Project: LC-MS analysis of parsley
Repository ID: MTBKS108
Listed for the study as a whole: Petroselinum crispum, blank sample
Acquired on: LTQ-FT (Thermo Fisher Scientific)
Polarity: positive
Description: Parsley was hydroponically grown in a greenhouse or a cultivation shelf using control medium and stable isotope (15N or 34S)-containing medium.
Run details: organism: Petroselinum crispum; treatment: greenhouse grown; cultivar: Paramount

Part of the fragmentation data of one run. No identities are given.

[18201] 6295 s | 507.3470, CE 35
mid, 4–15 %: 377.3261, 342.3593, 263.2983, 269.1678
high, 15–50 %: 450.2925, 434.4022, 422.1112, 472.2647, 489.5069, 406.4170, 376.2709, 405.1203, 408.4354, 477.2879, 424.2144, 404.3062, 449.3932, 491.4499, 272.2260
top, > 50 %: 490.3773, 448.4621, 420.3758

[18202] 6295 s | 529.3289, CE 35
low, ≤ 4 %: 512.4807
high, 15–50 %: 393.2502, 395.3172
top, > 50 %: 394.2653, 396.3373

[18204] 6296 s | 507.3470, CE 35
mid, 4–15 %: 433.3818, 463.1588, 349.3353, 407.2061, 335.2884, 403.3517, 293.2148, 363.2320, 461.3853, 321.2723, 377.3565, 337.3748, 271.1010, 255.1807
high, 15–50 %: 419.2929, 449.2127, 405.3181, 471.4376, 445.4272, 389.2719
top, > 50 %: 489.3618, 447.3770

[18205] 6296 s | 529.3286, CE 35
mid, 4–15 %: 394.1855
top, > 50 %: 393.1805, 395.2286

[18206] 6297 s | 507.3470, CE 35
mid, 4–15 %: 489.7455, 462.4593, 491.2363, 307.3182, 434.3195, 390.4212, 473.4227, 364.9925, 336.2440, 306.2826, 424.1507, 324.1370, 353.7430, 360.1794, 449.2201, 270.2687
high, 15–50 %: 448.3262, 421.3678, 450.1979, 420.1359, 447.3620
top, > 50 %: 490.3824

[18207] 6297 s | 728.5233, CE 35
mid, 4–15 %: 625.4621, 296.7941, 640.8634, 666.0842, 501.2553, 509.4661, 693.3672
high, 15–50 %: 670.7759, 683.4893, 613.6080, 669.8344, 596.3679, 627.6431, 364.1355, 461.3458, 654.4019, 653.7927, 682.4759
top, > 50 %: 710.4219, 711.4591, 709.5066, 639.8350

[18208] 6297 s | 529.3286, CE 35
low, ≤ 4 %: 512.5723
high, 15–50 %: 395.2933
top, > 50 %: 394.3204, 396.2234, 393.2299

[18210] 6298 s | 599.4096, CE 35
mid, 4–15 %: 511.3842, 411.1771, 319.3327, 567.4103, 221.2517, 563.4089, 253.2406, 438.9235, 206.9807, 352.9779, 263.1892, 235.1862, 493.4491, 401.1037, 467.2466, 377.2431
high, 15–50 %: 541.2971, 507.3976, 525.3438, 481.4423, 539.2618
top, > 50 %: 581.4018

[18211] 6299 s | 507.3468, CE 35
mid, 4–15 %: 449.2704, 392.4484, 408.4442, 204.2168, 226.0046, 421.4135, 229.8675, 241.1076, 246.8951, 463.3030, 394.2574
high, 15–50 %: 491.2445, 447.2714, 448.3211, 271.9993, 420.4164, 434.3918, 270.2411, 473.4326, 326.3649
top, > 50 %: 490.2168, 450.4349

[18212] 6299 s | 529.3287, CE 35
low, ≤ 4 %: 512.5025
high, 15–50 %: 395.2424
top, > 50 %: 396.2631, 394.2913, 393.3812

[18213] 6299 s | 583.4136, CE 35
mid, 4–15 %: 395.3719, 445.2405, 451.3717
high, 15–50 %: 509.3846, 523.3795, 564.5248, 403.2337, 533.1138, 495.1946, 409.3862, 453.2940, 525.3232, 491.4017, 411.3777, 279.1453, 325.3358, 425.1481, 383.1539, 267.1170, 253.1082, 351.1940
top, > 50 %: 565.4252

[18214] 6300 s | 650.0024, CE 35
high, 15–50 %: 591.3784, 575.3705, 519.1983, 561.3300, 605.5147, 632.5712, 616.1544, 461.4731, 587.4407, 349.3426, 501.3229, 333.2952, 549.3743, 475.2371, 491.3478, 545.6827, 445.3839, 379.2535, 347.0385
top, > 50 %: 589.4951, 631.4199, 593.4208

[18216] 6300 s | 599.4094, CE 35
mid, 4–15 %: 369.2753, 437.2997, 467.3173, 455.4031, 409.4918, 311.2884, 263.3188, 221.1158, 373.2322, 251.2137, 501.6621, 337.2432
high, 15–50 %: 507.3463, 319.3784, 541.5189, 563.4996, 567.3230, 555.4836, 411.2322, 341.2521, 539.2474
top, > 50 %: 581.4230

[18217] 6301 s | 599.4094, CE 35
mid, 4–15 %: 372.2902, 569.2949, 540.4847, 350.0920, 450.3257, 519.4456, 408.3690, 302.3074, 263.2974, 544.4651, 428.4228, 585.6479, 564.4972, 344.9151, 469.4888, 201.2592, 394.9540
high, 15–50 %: 542.6313, 568.2860, 508.3354
top, > 50 %: 449.1891, 582.3791

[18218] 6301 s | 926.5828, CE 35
mid, 4–15 %: 756.7382, 557.5195, 822.9648, 552.8420, 907.7433
high, 15–50 %: 881.9345, 884.3259, 827.6464, 491.5393, 826.7998, 782.8600, 627.5499, 800.9642, 550.4515, 602.5010, 425.5103, 838.8214
top, > 50 %: 824.1190, 908.9037, 883.0145, 712.8398, 868.8465

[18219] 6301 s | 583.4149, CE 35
mid, 4–15 %: 290.9878, 403.3236, 425.3398, 222.9518
high, 15–50 %: 495.3687, 523.3565, 509.3815, 551.2664, 437.1581, 253.0709, 525.2271, 535.3547, 564.5437, 539.2094, 404.3156, 453.2980, 451.2890, 537.5519, 351.2883, 481.2222, 295.3066
top, > 50 %: 565.4238

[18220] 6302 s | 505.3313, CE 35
mid, 4–15 %: 405.3030, 375.3239, 403.3799, 460.2946, 469.3304, 299.2114, 389.2965, 269.2479, 365.2344, 461.1792, 284.9821, 391.3074, 373.0727
high, 15–50 %: 431.1752, 443.5190, 417.3710, 301.1484, 347.2621, 486.8537
top, > 50 %: 487.5201, 445.3740, 447.3159

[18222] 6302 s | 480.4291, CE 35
top, > 50 %: 278.0013

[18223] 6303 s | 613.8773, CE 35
high, 15–50 %: 358.7325, 379.3680
top, > 50 %: 221.2259, 284.9108

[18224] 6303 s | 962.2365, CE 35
high, 15–50 %: 943.9079
top, > 50 %: 831.8470

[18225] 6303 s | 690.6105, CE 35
high, 15–50 %: 237.2432, 598.5032, 520.2648
top, > 50 %: 445.3550, 672.5692

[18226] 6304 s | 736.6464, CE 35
high, 15–50 %: 437.4311, 687.2458, 657.3035, 207.1186
top, > 50 %: 217.8952

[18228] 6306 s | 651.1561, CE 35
low, ≤ 4 %: 475.1674
mid, 4–15 %: 565.0848, 433.0723
top, > 50 %: 271.0564, 519.1233

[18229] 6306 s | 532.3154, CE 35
low, ≤ 4 %: 177.0435, 334.9557, 159.0430, 219.0161
mid, 4–15 %: 424.3714, 350.9005, 190.9574, 382.7030, 235.0865
high, 15–50 %: 162.9762, 251.0692, 425.0576, 263.0642, 294.9619
top, > 50 %: 206.9800

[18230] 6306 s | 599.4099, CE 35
low, ≤ 4 %: 489.2532, 493.2505, 247.1529, 251.2850, 365.2876, 377.1572, 197.1113, 223.0228, 237.2245, 255.2408
mid, 4–15 %: 563.3891, 221.1648, 441.3497, 391.3932, 364.2756, 233.2359, 281.2370, 299.1323, 209.2195, 207.1168
top, > 50 %: 507.3516, 581.4638

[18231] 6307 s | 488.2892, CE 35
low, ≤ 4 %: 295.1622, 327.0527, 263.0381, 469.3982, 379.2659
mid, 4–15 %: 163.0498, 470.2553, 395.2185, 190.9427, 380.1336, 147.0549
high, 15–50 %: 207.0803, 338.8789
top, > 50 %: 251.1409, 380.8953

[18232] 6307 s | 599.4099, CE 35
mid, 4–15 %: 352.2702, 564.3932, 221.1339, 490.3445, 581.7444, 365.3278, 441.4222, 392.4150, 391.1547, 237.1470, 438.9930, 502.3762, 546.4301, 286.1556, 388.2039, 255.3141, 526.7505, 209.2008
high, 15–50 %: 520.2575, 507.3277
top, > 50 %: 508.4642, 582.3979

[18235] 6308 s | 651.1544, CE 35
low, ≤ 4 %: 475.1027, 434.1703, 403.1400, 476.2114
mid, 4–15 %: 564.9918, 433.0885, 566.1552
high, 15–50 %: 519.1304, 272.0955, 520.0861
top, > 50 %: 271.0478

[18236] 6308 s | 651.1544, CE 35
low, ≤ 4 %: 405.0499, 434.2219, 503.1432, 635.0886
mid, 4–15 %: 567.0927, 435.0994, 477.1204
high, 15–50 %: 520.3233, 519.2582
top, > 50 %: 271.0482, 521.0836, 272.0782, 273.0587

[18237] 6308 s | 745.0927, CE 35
low, ≤ 4 %: 571.8170, 720.8130, 686.0621
mid, 4–15 %: 721.5118, 673.8599
top, > 50 %: 703.8586

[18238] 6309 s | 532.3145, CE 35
mid, 4–15 %: 514.0567, 515.0476, 263.0421, 424.3299, 425.0359, 235.0200, 335.1124, 487.9685, 473.7711, 191.1286, 219.0474, 463.0262, 468.1092, 383.0045, 486.1882
high, 15–50 %: 251.0330, 162.9202, 419.9456, 411.2003, 294.9260, 504.0281
top, > 50 %: 206.9467

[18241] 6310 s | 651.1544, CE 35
low, ≤ 4 %: 433.0439, 434.1148, 475.0760, 476.2047
mid, 4–15 %: 564.9636, 566.0323
high, 15–50 %: 519.1301, 272.0563, 520.0858
top, > 50 %: 271.0456

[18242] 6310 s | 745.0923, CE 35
low, ≤ 4 %: 673.9684, 571.8358
mid, 4–15 %: 721.7444, 721.0907
top, > 50 %: 703.9155

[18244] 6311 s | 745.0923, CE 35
low, ≤ 4 %: 717.5823, 674.5432, 572.7808, 728.2877, 568.0104
mid, 4–15 %: 703.8422, 722.7849, 721.8427, 613.8796, 727.3608, 686.9256
high, 15–50 %: 700.0341
top, > 50 %: 705.0333

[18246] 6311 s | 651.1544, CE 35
low, ≤ 4 %: 476.1605, 475.1342
mid, 4–15 %: 566.0800, 565.0732, 434.1706, 433.0622
high, 15–50 %: 519.1318
top, > 50 %: 271.0879, 272.1078, 520.2036

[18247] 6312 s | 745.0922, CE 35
low, ≤ 4 %: 571.9564
mid, 4–15 %: 703.4539, 674.0035
high, 15–50 %: 721.5712
top, > 50 %: 704.1234

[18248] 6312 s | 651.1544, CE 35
low, ≤ 4 %: 566.1656, 433.1655, 635.1978, 477.2302, 476.3261, 503.1736
mid, 4–15 %: 567.1006, 435.0945, 434.0836
high, 15–50 %: 520.1256, 519.1484
top, > 50 %: 271.0637, 521.1177, 272.0883, 273.1824

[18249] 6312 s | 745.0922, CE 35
low, ≤ 4 %: 727.2799, 687.0881
mid, 4–15 %: 700.1431, 675.0941, 723.2236, 721.6096
high, 15–50 %: 704.2507, 722.4492
top, > 50 %: 704.9641

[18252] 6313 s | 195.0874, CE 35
low, ≤ 4 %: 154.0159, 177.0323
top, > 50 %: 138.0278

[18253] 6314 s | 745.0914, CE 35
low, ≤ 4 %: 535.2284, 674.9453
mid, 4–15 %: 704.0029, 699.9545, 722.5143, 721.7323, 727.3282
top, > 50 %: 705.0167

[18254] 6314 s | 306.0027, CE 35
low, ≤ 4 %: 245.8247, 227.9950
mid, 4–15 %: 287.9966, 199.9942
top, > 50 %: 259.8945

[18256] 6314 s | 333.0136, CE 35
low, ≤ 4 %: 319.0500
mid, 4–15 %: 290.8841, 220.0007, 289.0699, 323.7072, 197.0217, 290.1267, 320.8006, 314.1817, 311.7199, 304.8604, 303.2894, 260.8859, 306.0554, 313.0622, 274.0441, 300.7808, 269.0429
high, 15–50 %: 287.0147, 312.3395, 315.0682
top, > 50 %: 291.8950

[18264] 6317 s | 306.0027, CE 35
low, ≤ 4 %: 245.9825, 227.9984
mid, 4–15 %: 287.9154, 199.9974
top, > 50 %: 259.8913

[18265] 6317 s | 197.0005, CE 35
low, ≤ 4 %: 140.0051, 168.9734
mid, 4–15 %: 138.9964, 152.9179, 178.9783, 138.0159
top, > 50 %: 155.8880

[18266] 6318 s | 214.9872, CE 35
low, ≤ 4 %: 197.0191
top, > 50 %: 173.8214

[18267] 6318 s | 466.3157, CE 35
mid, 4–15 %: 422.9761, 421.8147, 373.3562, 419.9022, 445.8246, 420.9313, 439.1118, 378.0140, 435.8820, 199.9306, 433.8083, 394.0052, 355.3232, 458.1671, 399.3966
high, 15–50 %: 424.7706, 375.9466, 456.8105, 451.0060, 412.2735
top, > 50 %: 448.0043, 430.3476

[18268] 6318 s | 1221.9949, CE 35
low, ≤ 4 %: 666.0620, 857.9985, 891.0446, 1069.9060, 957.9557, 766.9758
mid, 4–15 %: 890.0132, 991.0084, 778.0359, 978.9435, 879.0243, 765.9671, 866.0985
high, 15–50 %: 877.9229, 977.9479, 1090.9604
top, > 50 %: 1089.9005, 989.9292

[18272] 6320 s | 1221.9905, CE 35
low, ≤ 4 %: 745.9330, 970.1219, 667.0791, 767.2189, 845.9962, 665.9681
mid, 4–15 %: 890.0530, 778.0233, 978.9668, 990.9978, 1069.9330, 866.1349, 879.0823, 765.9440
high, 15–50 %: 978.0226, 877.9814, 1091.0176
top, > 50 %: 1090.0210, 989.9980

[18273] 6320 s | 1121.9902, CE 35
low, ≤ 4 %: 858.1184, 1089.9910, 655.1152, 554.2410, 757.7488
mid, 4–15 %: 790.0901, 890.9198, 766.0410, 879.0228, 779.1916, 666.2594, 969.9055, 767.0438, 791.1755
high, 15–50 %: 889.9747, 878.1121, 991.0615, 778.0563
top, > 50 %: 989.9966

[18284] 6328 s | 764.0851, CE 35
low, ≤ 4 %: 486.0586, 745.8972, 686.0522, 631.9581
mid, 4–15 %: 571.9171, 721.3625, 673.8467
top, > 50 %: 703.9641

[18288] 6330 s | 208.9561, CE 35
low, ≤ 4 %: 168.0755, 180.9967
mid, 4–15 %: 193.0644
top, > 50 %: 190.9185

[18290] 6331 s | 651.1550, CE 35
mid, 4–15 %: 433.1653, 565.0958, 475.1095
top, > 50 %: 271.0326, 519.1221

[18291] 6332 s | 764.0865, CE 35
low, ≤ 4 %: 721.3006, 757.4936, 485.9537, 573.0468, 722.0219
mid, 4–15 %: 571.9888, 673.8282
top, > 50 %: 703.9683

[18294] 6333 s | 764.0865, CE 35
low, ≤ 4 %: 747.2526, 571.9432, 742.1650, 656.9162, 672.3896, 429.0475, 687.5266
mid, 4–15 %: 573.0372, 722.4882, 674.9821, 600.8555
high, 15–50 %: 704.3019
top, > 50 %: 705.0041

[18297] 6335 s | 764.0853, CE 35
low, ≤ 4 %: 673.9301, 553.9534, 746.0684, 572.9086, 686.0137
mid, 4–15 %: 571.9676, 721.5239, 486.0015
top, > 50 %: 703.9849

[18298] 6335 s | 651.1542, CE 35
low, ≤ 4 %: 501.8477, 631.0803, 565.0826, 629.0377
mid, 4–15 %: 476.2161, 566.1082, 434.0997, 433.0712
high, 15–50 %: 519.1557
top, > 50 %: 271.1343, 520.0953, 272.1599

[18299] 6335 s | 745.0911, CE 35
low, ≤ 4 %: 721.9045, 692.0024, 653.6987, 686.1069, 673.9363, 702.0311
mid, 4–15 %: 721.1945, 727.0774, 571.7527
top, > 50 %: 703.9305

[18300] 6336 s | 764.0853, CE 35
low, ≤ 4 %: 722.5760, 612.6241, 687.0712, 486.0804, 574.1340
mid, 4–15 %: 572.9242, 703.8055, 674.8643, 487.0178
top, > 50 %: 705.0553

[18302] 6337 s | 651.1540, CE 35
low, ≤ 4 %: 475.2160, 403.0828
mid, 4–15 %: 433.0612, 565.1925
top, > 50 %: 271.0728, 519.1752

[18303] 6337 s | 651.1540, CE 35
low, ≤ 4 %: 434.0284, 404.1923, 403.0674, 607.6035, 642.4528, 313.1078, 502.2632, 314.0728
mid, 4–15 %: 566.1793, 565.5449, 476.2672
high, 15–50 %: 519.0856
top, > 50 %: 520.0964, 272.0551, 271.0524
